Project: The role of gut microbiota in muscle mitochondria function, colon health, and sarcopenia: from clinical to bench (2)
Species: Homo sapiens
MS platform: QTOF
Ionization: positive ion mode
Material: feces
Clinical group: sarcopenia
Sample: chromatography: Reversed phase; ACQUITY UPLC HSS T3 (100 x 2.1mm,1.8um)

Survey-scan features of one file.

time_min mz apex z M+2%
8.09 415.211 3.7e3 1 -
8.10 437.193 1.8e3 1 -
8.12 277.180 1.9e3 - -
8.12 349.199 1.7e3 - -
8.15 440.277 2.9e3 1 -
8.20 330.337 2.7e4 1 2
8.20 185.115 2.2e3 - -
8.21 140.002 1.8e3 - -
8.23 374.363 7.3e3 1 -
8.23 227.126 4.3e3 1 -
8.27 892.550 3.2e3 1 -
8.27 865.530 3.2e3 1 -
8.27 500.259 2.1e3 - -
8.29 807.576 2.8e5 1 8
8.29 785.594 2.8e5 1 9
8.29 357.279 3.9e4 1 2
8.30 431.256 1.2e4 1 8
8.30 823.546 9.9e3 1 12
8.30 415.282 9.1e3 1 3
8.30 767.580 3.3e3 1 13
8.32 436.282 1.6e3 - -
8.33 805.557 8.7e3 1 -
8.33 783.575 2.4e3 1 -
8.34 413.266 1.6e4 1 -
8.34 429.240 4.9e3 1 -
8.35 408.311 9.9e3 1 -
8.35 852.624 3.0e3 1 23
8.35 439.354 1.9e3 1 -
8.36 420.341 8.9e3 1 7
8.36 876.698 2.6e3 1 -
8.36 460.333 2.3e3 1 -
8.37 875.694 2.9e3 - -
8.41 419.332 6.1e3 - -
8.41 511.318 2.5e3 1 12
8.41 409.346 1.6e3 1 -
8.42 495.345 2.8e4 1 3
8.42 437.342 2.6e4 1 -
8.48 297.242 1.7e3 - -
8.54 98.975 6.3e3 - -
8.54 140.002 1.8e3 - -
